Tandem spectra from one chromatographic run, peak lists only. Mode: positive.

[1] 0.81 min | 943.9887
- low (0-5%): 276.820 / 941.742
- mid (5-30%): 120.984 / 209.856 / 265.156 / 354.891 / 522.726 / 530.963 / 699.245 / 838.637 / 846.962
- high (30-100%): 943.999

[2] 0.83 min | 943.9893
- low (0-5%): 234.079 / 347.758
- mid (5-30%): 296.885 / 363.026 / 559.851 / 661.356 / 692.682 / 730.751 / 770.157 / 876.677 / 924.786
- high (30-100%): 943.984

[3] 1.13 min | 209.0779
- mid (5-30%): 105.032 / 128.003 / 149.065 / 151.087 / 184.953 / 189.975 / 191.907 / 192.109 / 193.048 / 196.081 / 207.071
- high (30-100%): 209.080

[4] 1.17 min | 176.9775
- mid (5-30%): 109.039 / 121.952 / 131.976 / 137.963 / 141.087 / 141.964 / 141.985 / 158.954 / 160.123 / 168.018 / 169.010 / 176.974
- high (30-100%): 159.969

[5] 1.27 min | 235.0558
- mid (5-30%): 90.978 / 207.039 / 219.096 / 223.076 / 226.066 / 233.023
- high (30-100%): 235.058

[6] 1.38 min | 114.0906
- mid (5-30%): 96.081
- high (30-100%): 114.091

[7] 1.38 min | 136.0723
- low (0-5%): 76.852
- mid (5-30%): 93.960 / 118.960
- high (30-100%): 136.071

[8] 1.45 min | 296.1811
- low (0-5%): 274.070
- mid (5-30%): 136.073 / 165.085 / 182.074 / 184.089 / 184.112 / 190.959 / 192.890 / 216.018 / 259.811 / 264.055 / 281.146 / 286.058
- high (30-100%): 183.099

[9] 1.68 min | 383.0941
- mid (5-30%): 185.037 / 186.047 / 197.126 / 210.050 / 224.055 / 225.088 / 228.061 / 232.161 / 241.103 / 250.100 / 333.186 / 364.915
- high (30-100%): 223.096 / 358.243 / 383.092

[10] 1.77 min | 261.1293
- mid (5-30%): 113.062 / 160.063 / 181.047 / 204.067 / 207.142 / 209.073 / 217.011 / 219.057 / 227.169 / 231.112 / 233.067 / 234.951 / 238.066 / 245.014 / 254.954 / 259.047
- high (30-100%): 261.130

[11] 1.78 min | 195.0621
- mid (5-30%): 114.097 / 114.136 / 133.083
- high (30-100%): 140.960 / 141.012 / 176.979 / 195.066

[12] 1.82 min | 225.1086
- mid (5-30%): 99.048 / 109.064 / 119.088 / 206.979 / 209.151 / 212.104 / 213.071
- high (30-100%): 225.108

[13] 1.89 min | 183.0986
- mid (5-30%): 91.016 / 94.068 / 97.968 / 109.062 / 113.959 / 119.006 / 125.088 / 133.024 / 135.080 / 141.980 / 143.997 / 147.080 / 165.096 / 166.989 / 167.092 / 177.957 / 177.983
- high (30-100%): 159.965 / 183.096

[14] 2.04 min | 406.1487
- mid (5-30%): 139.038 / 147.043 / 160.996 / 183.037 / 194.995 / 205.082 / 209.076 / 239.053 / 247.057 / 257.076 / 265.108 / 285.078 / 305.098 / 329.029 / 350.960 / 387.144 / 388.199 / 403.112
- high (30-100%): 104.064 / 151.040 / 303.086 / 304.091

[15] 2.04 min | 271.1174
- mid (5-30%): 123.036 / 139.037 / 155.091 / 174.076 / 186.073 / 199.999 / 209.047 / 226.095 / 228.079 / 228.115 / 235.134 / 237.980 / 252.958 / 253.957 / 254.106 / 254.973
- high (30-100%): 271.120

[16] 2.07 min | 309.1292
- mid (5-30%): 139.042 / 169.044 / 181.057 / 208.992 / 214.930 / 224.983 / 239.035 / 258.992 / 259.050 / 267.060 / 268.915 / 282.769 / 291.206 / 292.097 / 293.171 / 294.058 / 307.148
- high (30-100%): 309.130

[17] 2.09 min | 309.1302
- mid (5-30%): 111.080 / 202.094 / 225.985 / 244.030 / 260.948 / 265.069 / 266.907 / 271.006 / 273.076 / 275.044 / 291.088 / 307.046
- high (30-100%): 309.130

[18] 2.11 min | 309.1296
- low (0-5%): 306.334
- mid (5-30%): 145.048 / 157.101 / 167.103 / 177.020 / 197.059 / 203.058 / 215.064 / 249.140 / 273.098 / 284.043 / 286.000 / 286.988 / 292.159 / 299.069 / 307.119 / 307.161 / 307.210
- high (30-100%): 309.130

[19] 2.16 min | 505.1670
- mid (5-30%): 137.061 / 163.075 / 181.119 / 185.080 / 205.052 / 209.053 / 247.076 / 275.067 / 279.035 / 323.114 / 325.099 / 342.199 / 343.122 / 365.124 / 453.084 / 459.115 / 471.124 / 478.971 / 503.238
- high (30-100%): 203.052 / 337.138 / 505.167

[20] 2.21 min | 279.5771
- mid (5-30%): 110.971 / 112.990 / 140.048 / 162.021 / 163.034 / 167.077 / 186.084 / 188.100 / 196.026 / 202.015 / 236.006 / 237.105 / 241.042 / 244.043 / 248.017 / 251.082 / 259.056 / 259.111 / 277.074
- high (30-100%): 153.054 / 185.081 / 268.066

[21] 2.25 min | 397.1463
- mid (5-30%): 123.047 / 151.040 / 153.047 / 167.069 / 171.044 / 185.053 / 189.054 / 203.118 / 223.135 / 225.108 / 234.085 / 245.167 / 267.086 / 278.958 / 279.058 / 302.107 / 304.121 / 307.119 / 325.165 / 337.083 / 395.143
- high (30-100%): 397.148

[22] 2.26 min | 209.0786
- mid (5-30%): 133.008 / 145.108 / 149.069 / 168.214 / 179.045 / 179.072 / 191.108 / 193.087 / 194.057
- high (30-100%): 209.077

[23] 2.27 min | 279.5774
- mid (5-30%): 98.977 / 112.988 / 129.073 / 148.026 / 170.056 / 179.028 / 181.052 / 204.047 / 214.058 / 219.016 / 220.072 / 221.034 / 223.054 / 259.117 / 263.094 / 269.075 / 278.077
- high (30-100%): 169.048 / 185.080 / 259.065 / 268.071 / 277.077

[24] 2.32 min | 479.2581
- mid (5-30%): 97.029 / 173.131 / 175.036 / 195.049 / 209.079 / 225.103 / 252.129 / 262.018 / 263.128 / 281.145 / 283.148 / 289.080 / 293.110 / 299.114 / 311.115 / 348.090 / 373.148 / 423.304 / 437.097 / 458.041 / 477.175
- high (30-100%): 251.126

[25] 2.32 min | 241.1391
- low (0-5%): 225.181
- mid (5-30%): 91.047 / 95.050 / 145.101 / 159.077 / 165.132 / 176.984 / 181.050 / 181.082 / 187.107 / 193.974 / 199.063 / 200.084 / 207.143 / 218.072 / 219.052 / 221.206 / 222.083 / 223.098 / 223.147 / 225.148
- high (30-100%): 241.142

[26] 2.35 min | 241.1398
- mid (5-30%): 82.024 / 113.055 / 162.971 / 165.091 / 179.045 / 179.077 / 181.088 / 189.092 / 189.158 / 195.059 / 205.035 / 205.081 / 207.125 / 207.145 / 218.080 / 219.031 / 221.019 / 223.134 / 230.081 / 231.091
- high (30-100%): 241.141

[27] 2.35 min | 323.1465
- mid (5-30%): 138.059 / 199.026 / 207.051 / 209.070 / 214.078 / 226.965 / 229.007 / 247.039 / 257.089 / 265.141 / 265.257 / 289.100 / 304.184 / 305.113 / 305.135 / 307.161 / 315.146 / 321.124 / 321.209
- high (30-100%): 230.973 / 259.099 / 323.148

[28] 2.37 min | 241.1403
- mid (5-30%): 113.096 / 139.072 / 165.088 / 167.113 / 169.078 / 177.052 / 181.119 / 187.009 / 193.059 / 205.126 / 206.129 / 207.139 / 216.052 / 225.067 / 230.087 / 231.066 / 235.019
- high (30-100%): 241.140

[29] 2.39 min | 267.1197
- mid (5-30%): 162.032 / 204.138 / 209.125 / 213.097 / 219.105 / 221.090 / 249.153 / 249.178 / 250.116 / 251.131 / 265.102 / 265.153
- high (30-100%): 98.974 / 157.104 / 163.083 / 207.102 / 267.121

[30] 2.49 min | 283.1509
- low (0-5%): 187.106 / 211.084 / 231.123 / 232.139 / 259.014 / 281.170
- mid (5-30%): 95.084 / 121.063 / 133.028 / 149.130 / 159.044 / 221.113 / 237.166 / 252.116 / 259.077 / 265.036 / 265.101 / 265.143 / 267.128 / 281.037 / 281.140
- high (30-100%): 283.150

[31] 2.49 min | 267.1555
- mid (5-30%): 84.082 / 107.082 / 109.099 / 127.076 / 143.083 / 153.088 / 170.076 / 179.077 / 182.058 / 187.087 / 200.066 / 209.117 / 221.172 / 225.105 / 239.025 / 246.075 / 248.179 / 249.109 / 250.074 / 263.049 / 265.143
- high (30-100%): 267.156

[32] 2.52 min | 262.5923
- mid (5-30%): 98.976 / 111.043 / 127.094 / 135.046 / 158.999 / 173.052 / 176.057 / 177.005 / 193.085 / 195.016 / 199.113 / 201.122 / 211.109 / 236.081 / 237.037 / 242.079 / 244.123 / 252.088 / 261.077
- high (30-100%): 227.077 / 251.087 / 260.089

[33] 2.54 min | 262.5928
- mid (5-30%): 109.026 / 116.992 / 138.995 / 158.995 / 165.024 / 170.061 / 170.107 / 170.131 / 179.050 / 182.144 / 189.103 / 199.110 / 206.063 / 226.111 / 227.069 / 227.127 / 233.079 / 242.083 / 245.074 / 251.128
- high (30-100%): 236.076 / 251.086

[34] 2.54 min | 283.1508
- mid (5-30%): 84.957 / 93.070 / 107.050 / 112.075 / 123.081 / 137.095 / 161.060 / 165.060 / 189.091 / 197.064 / 207.082 / 227.070 / 227.791 / 236.079 / 262.704 / 267.015 / 267.080 / 269.030 / 281.141
- high (30-100%): 251.087 / 265.144 / 283.150

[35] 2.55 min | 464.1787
- high (30-100%): 153.071 / 153.128 / 193.081 / 207.105 / 211.064 / 217.116 / 223.084 / 230.093 / 235.003 / 250.093 / 252.129 / 253.107 / 263.124 / 265.141 / 267.148 / 280.110 / 295.015 / 340.114 / 348.115 / 368.098 / 388.125 / 462.154

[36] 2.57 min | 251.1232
- mid (5-30%): 85.030 / 97.028 / 107.051 / 107.072 / 110.004 / 116.009 / 132.033 / 135.083 / 143.105 / 144.979 / 146.021 / 170.032 / 175.052 / 177.010 / 184.054 / 193.059 / 201.006 / 217.151 / 222.056 / 239.056
- high (30-100%): 219.018 / 251.124

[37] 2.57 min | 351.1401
- mid (5-30%): 157.116 / 176.025 / 203.038 / 205.081 / 225.055 / 233.078 / 241.087 / 252.062 / 255.138 / 289.141 / 298.036 / 305.209 / 313.168 / 317.103 / 325.043 / 329.065 / 334.142 / 335.148 / 349.188
- high (30-100%): 193.056 / 250.077 / 351.141

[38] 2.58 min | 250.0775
- mid (5-30%): 97.029 / 107.074 / 115.037 / 115.954 / 116.983 / 163.052 / 177.089 / 178.156 / 180.073 / 182.995 / 184.055 / 190.011 / 193.064 / 194.071 / 221.049 / 231.051 / 240.059 / 247.017 / 248.041 / 248.123
- high (30-100%): 107.050 / 250.079

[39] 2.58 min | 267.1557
- mid (5-30%): 99.081 / 150.068 / 161.918 / 171.117 / 175.115 / 181.978 / 197.081 / 198.064 / 199.021 / 200.975 / 211.044 / 211.102 / 219.217 / 221.069 / 231.142 / 233.023 / 245.969 / 250.075 / 251.143 / 251.169 / 265.115
- high (30-100%): 267.156

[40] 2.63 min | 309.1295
- mid (5-30%): 145.106 / 152.109 / 197.081 / 201.094 / 206.095 / 210.128 / 223.132 / 233.075 / 249.062 / 249.131 / 264.088 / 265.089 / 272.093 / 273.089 / 275.199 / 283.054 / 289.080 / 299.083 / 300.127 / 307.113 / 307.165
- high (30-100%): 309.132

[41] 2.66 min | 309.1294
- mid (5-30%): 91.043 / 121.063 / 137.060 / 153.091 / 155.031 / 167.072 / 179.101 / 181.052 / 191.000 / 210.021 / 217.113 / 229.034 / 247.026 / 247.129 / 249.071 / 249.149 / 251.045 / 265.098 / 289.134 / 307.152
- high (30-100%): 234.082 / 309.131

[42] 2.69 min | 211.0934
- mid (5-30%): 99.040 / 105.036 / 129.055 / 134.944 / 146.985 / 163.070 / 165.063 / 165.098 / 169.052 / 175.070 / 175.110 / 175.146 / 183.070 / 193.081 / 193.123 / 193.959 / 194.135 / 197.050
- high (30-100%): 149.067 / 165.048 / 192.083 / 211.094

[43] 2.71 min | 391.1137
- mid (5-30%): 85.047 / 98.974 / 124.988 / 149.023 / 169.070 / 184.038 / 210.154 / 224.070 / 259.083 / 310.085 / 372.174
- high (30-100%): 207.106 / 224.105 / 229.109 / 249.112 / 251.124 / 310.180 / 320.102 / 329.102 / 339.181 / 367.063 / 391.117

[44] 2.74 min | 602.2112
- mid (5-30%): 169.086 / 173.055 / 180.091 / 221.028 / 231.094 / 249.285 / 250.119 / 267.124 / 268.130 / 269.141 / 291.118 / 308.167 / 360.134 / 361.113 / 399.148 / 422.128 / 431.116 / 450.266 / 478.157 / 599.128 / 602.218
- high (30-100%): 249.112

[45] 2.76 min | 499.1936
- mid (5-30%): 146.048 / 151.034 / 169.042 / 175.070 / 251.020 / 251.128 / 253.115 / 255.120 / 282.134 / 285.075 / 293.130 / 297.178 / 337.124 / 339.141 / 355.053 / 371.242 / 446.122 / 496.191
- high (30-100%): 185.037 / 185.081 / 315.068 / 499.193

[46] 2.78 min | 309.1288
- mid (5-30%): 151.053 / 158.972 / 177.124 / 181.048 / 194.065 / 201.863 / 202.100 / 205.124 / 210.004 / 217.123 / 218.107 / 245.121 / 247.136 / 251.128 / 253.059 / 259.156 / 263.196 / 281.131 / 283.055 / 290.092 / 303.258
- high (30-100%): 309.132

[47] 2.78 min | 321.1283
- mid (5-30%): 89.059 / 125.095 / 137.055 / 144.108 / 178.122 / 182.053 / 197.056 / 197.084 / 203.050 / 204.042 / 209.007 / 217.076 / 223.927 / 243.039 / 263.134 / 277.076 / 282.974 / 290.090 / 303.161 / 308.080 / 314.238
- high (30-100%): 321.132

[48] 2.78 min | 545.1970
- mid (5-30%): 113.034 / 143.084 / 162.067 / 176.050 / 207.100 / 257.045 / 271.085 / 291.092 / 321.047 / 323.154 / 326.154 / 329.131 / 335.214 / 343.111 / 363.046 / 407.061 / 417.168 / 448.772 / 509.715 / 511.172 / 543.306
- high (30-100%): 545.201

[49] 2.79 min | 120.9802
- mid (5-30%): 99.528 / 102.970 / 105.054
- high (30-100%): 84.959 / 90.525

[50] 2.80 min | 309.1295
- mid (5-30%): 133.102 / 152.055 / 174.139 / 181.122 / 192.092 / 194.126 / 208.006 / 219.022 / 219.140 / 221.049 / 225.049 / 231.133 / 235.168 / 237.026 / 255.046 / 265.157 / 272.152 / 274.074 / 276.085
- high (30-100%): 181.053 / 307.146 / 309.130

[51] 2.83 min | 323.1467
- mid (5-30%): 115.112 / 194.037 / 209.070 / 219.113 / 225.061 / 236.174 / 253.040 / 277.148 / 279.034 / 286.030 / 305.134 / 305.258 / 307.077 / 307.119 / 308.037 / 308.076 / 311.086 / 321.131 / 321.162
- high (30-100%): 258.080 / 305.160 / 323.144

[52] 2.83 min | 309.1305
- mid (5-30%): 91.052 / 107.087 / 127.078 / 139.060 / 139.077 / 152.053 / 155.138 / 169.148 / 183.021 / 237.081 / 241.112 / 244.198 / 257.159 / 263.082 / 265.179 / 266.065 / 267.187 / 275.166 / 285.068 / 288.153
- high (30-100%): 307.153 / 309.128

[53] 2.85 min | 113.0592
- mid (5-30%): 113.096
- high (30-100%): 113.060

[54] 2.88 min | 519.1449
- mid (5-30%): 140.051 / 181.049 / 193.059 / 212.917 / 229.052 / 245.086 / 255.019 / 258.006 / 283.155 / 313.204 / 322.130 / 343.107 / 344.107 / 365.092 / 408.665 / 425.071 / 426.131 / 442.457 / 512.713 / 516.141 / 517.132
- high (30-100%): 519.145

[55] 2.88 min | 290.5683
- mid (5-30%): 119.086 / 146.995 / 158.971 / 165.052 / 169.104 / 213.941 / 217.125 / 230.008 / 235.978 / 270.057 / 280.110
- high (30-100%): 97.064 / 151.043 / 181.050 / 182.054 / 216.978 / 219.019 / 221.161 / 234.994 / 237.034 / 238.026 / 258.115

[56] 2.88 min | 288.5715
- mid (5-30%): 97.070 / 98.974 / 121.061 / 151.038 / 159.079 / 171.002 / 171.114 / 181.019 / 201.015 / 201.057 / 217.122 / 218.012 / 235.127 / 236.015 / 247.026 / 249.099 / 260.003 / 270.158 / 270.181 / 271.046 / 271.193
- high (30-100%): 181.050

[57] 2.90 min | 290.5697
- mid (5-30%): 133.100 / 147.118 / 157.105 / 171.985 / 182.056 / 186.984 / 206.973 / 207.042 / 211.128 / 212.064 / 212.139 / 213.077 / 223.084 / 233.072 / 262.075 / 263.082 / 270.060 / 279.064 / 283.037
- high (30-100%): 181.052 / 235.132 / 237.028

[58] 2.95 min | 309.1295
- mid (5-30%): 101.052 / 107.083 / 149.057 / 161.062 / 169.047 / 171.117 / 187.077 / 205.155 / 210.992 / 215.187 / 221.149 / 227.010 / 245.077 / 247.014 / 263.126 / 272.020 / 283.055 / 284.094 / 297.082 / 307.116
- high (30-100%): 181.050 / 309.130

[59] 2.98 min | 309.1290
- mid (5-30%): 127.040 / 127.117 / 145.099 / 151.038 / 153.096 / 165.055 / 165.088 / 167.108 / 174.951 / 178.053 / 193.156 / 210.067 / 217.090 / 251.140 / 252.110 / 254.144 / 262.004 / 289.137 / 290.083 / 305.029 / 307.147
- high (30-100%): 309.132

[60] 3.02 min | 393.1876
- low (0-5%): 147.046 / 181.055 / 193.048 / 221.034 / 232.048 / 343.106 / 375.150 / 382.227
- mid (5-30%): 105.034 / 107.085 / 127.112 / 159.004 / 183.086 / 184.076 / 217.090 / 232.133 / 263.132 / 327.121 / 350.180 / 391.183 / 391.234
- high (30-100%): 393.189

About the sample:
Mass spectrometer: maXis
This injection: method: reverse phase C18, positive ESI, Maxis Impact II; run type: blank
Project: Lululemon clothes study
Tags: clothes, beauty
Repository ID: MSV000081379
